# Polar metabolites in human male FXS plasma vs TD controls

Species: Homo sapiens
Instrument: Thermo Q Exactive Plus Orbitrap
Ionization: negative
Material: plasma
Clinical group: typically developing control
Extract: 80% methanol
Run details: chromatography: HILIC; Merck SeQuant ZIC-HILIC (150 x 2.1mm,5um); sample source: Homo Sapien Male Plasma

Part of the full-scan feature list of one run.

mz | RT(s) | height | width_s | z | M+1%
76.969 | 571 | 6.7e6 | 6 | - | -
193.035 | 573 | 1.7e6 | 20 | - | -
107.035 | 574 | 5.9e6 | 14 | - | -
132.056 | 574 | 2.3e6 | 13 | 1 | 7
109.039 | 574 | 2.2e6 | 12 | - | -
83.024 | 574 | 1.6e6 | 16 | - | -
91.029 | 574 | 1.2e6 | 16 | - | -
121.051 | 574 | 1.2e6 | 14 | - | -
148.051 | 574 | 1.0e6 | 14 | - | -
134.035 | 574 | 9.8e5 | 14 | - | -
163.062 | 574 | 8.8e5 | 14 | - | -
76.969 | 576 | 6.6e6 | 12 | - | -
134.046 | 576 | 5.9e6 | 6 | - | -
131.034 | 576 | 1.1e6 | 23 | - | -
133.013 | 577 | 1.4e7 | 14 | - | -
161.045 | 577 | 4.3e6 | 14 | - | -
115.002 | 578 | 1.8e6 | 16 | 1 | 6
94.979 | 580 | 2.5e7 | 6 | - | -
134.046 | 581 | 6.2e6 | 6 | - | -
179.055 | 581 | 4.4e6 | 13 | 1 | 7
161.045 | 583 | 4.1e6 | 24 | - | -
94.979 | 584 | 2.5e7 | 9 | - | -
109.039 | 584 | 1.2e6 | 7 | - | -
95.979 | 589 | 1.4e6 | 24 | - | -
76.969 | 590 | 6.5e6 | 7 | - | -
109.039 | 590 | 1.8e6 | 9 | - | -
132.056 | 590 | 1.7e6 | 27 | - | -
94.979 | 593 | 2.5e7 | 9 | - | -
315.042 | 595 | 3.7e6 | 12 | 1 | 11
135.029 | 596 | 3.2e6 | 14 | 1 | 5
174.954 | 596 | 1.2e6 | 84 | - | -
154.946 | 597 | 6.7e6 | 23 | - | -
134.046 | 597 | 5.8e6 | 7 | - | -
173.957 | 597 | 1.8e6 | 85 | - | -
292.892 | 599 | 1.6e6 | 82 | - | -
94.979 | 601 | 2.4e7 | 9 | - | -
95.979 | 601 | 1.3e6 | 25 | - | -
172.957 | 603 | 1.7e7 | 71 | - | -
232.924 | 603 | 3.7e6 | 81 | - | -
310.902 | 603 | 1.1e6 | 82 | - | -
109.039 | 604 | 1.3e6 | 7 | - | -
134.046 | 606 | 5.8e6 | 7 | - | -
154.946 | 612 | 6.5e6 | 20 | - | -
76.969 | 612 | 6.1e6 | 12 | - | -
109.039 | 616 | 1.8e6 | 7 | - | -
83.024 | 617 | 1.2e6 | 7 | - | -
91.029 | 617 | 1.1e6 | 35 | - | -
134.046 | 620 | 6.0e6 | 20 | - | -
161.045 | 620 | 3.8e6 | 17 | - | -
199.969 | 622 | 7.8e6 | 13 | 1 | 3
145.051 | 623 | 2.4e6 | 6 | - | -
109.039 | 623 | 2.4e6 | 13 | - | -
132.056 | 623 | 2.3e6 | 19 | - | -
131.034 | 623 | 1.4e6 | 12 | - | -
122.035 | 623 | 1.3e6 | 6 | - | -
92.024 | 623 | 9.6e5 | 14 | - | -
133.051 | 623 | 8.7e5 | 6 | - | -
94.979 | 627 | 2.3e7 | 6 | - | -
95.979 | 627 | 1.3e6 | 9 | - | -
118.040 | 629 | 9.7e5 | 45 | - | -
157.051 | 629 | 8.7e5 | 45 | - | -
76.969 | 630 | 6.1e6 | 17 | - | -
95.979 | 635 | 1.2e6 | 6 | - | -
161.045 | 638 | 3.6e6 | 13 | - | -
109.039 | 639 | 1.6e6 | 12 | 1 | 6
94.979 | 642 | 2.2e7 | 6 | - | -
95.979 | 642 | 1.2e6 | 7 | - | -
208.934 | 643 | 1.1e6 | 85 | - | -
96.959 | 645 | 1.5e7 | 4 | - | -
88.987 | 645 | 3.0e6 | 10 | - | -
406.903 | 645 | 1.5e6 | 6 | 1 | 20
135.944 | 645 | 9.9e5 | 7 | - | -
98.955 | 646 | 1.9e6 | 4 | - | -
109.039 | 646 | 1.6e6 | 6 | - | -
270.925 | 648 | 9.7e5 | 7 | - | -
252.915 | 648 | 4.5e6 | 13 | - | -
96.959 | 651 | 9.1e7 | 12 | 1 | 0
174.937 | 651 | 1.4e7 | 10 | - | -
194.927 | 652 | 1.2e7 | 9 | - | -
134.046 | 652 | 5.9e6 | 7 | - | -
106.040 | 652 | 3.4e6 | 6 | - | -
216.909 | 652 | 1.1e6 | 13 | - | -
196.923 | 652 | 1.0e6 | 9 | - | -
138.970 | 652 | 9.3e5 | 12 | - | -
129.018 | 652 | 8.9e5 | 6 | - | -
76.969 | 653 | 5.3e6 | 6 | - | -
161.045 | 653 | 3.9e6 | 25 | - | -
85.028 | 653 | 1.3e6 | 7 | - | -
111.007 | 658 | 8.3e6 | 7 | 1 | 6
372.971 | 658 | 1.3e6 | 5 | 1 | 14
191.019 | 659 | 5.6e7 | 12 | 1 | 7
173.008 | 659 | 6.0e6 | 13 | 1 | 7
129.018 | 659 | 4.5e6 | 13 | 1 | 6
172.957 | 659 | 2.8e6 | 6 | - | -
109.039 | 659 | 2.0e6 | 9 | - | -
87.007 | 659 | 1.1e6 | 12 | - | -
94.979 | 661 | 2.2e7 | 14 | - | -
106.040 | 661 | 6.4e6 | 9 | - | -
85.028 | 661 | 2.4e6 | 12 | 1 | 5
132.056 | 661 | 1.8e6 | 32 | - | -
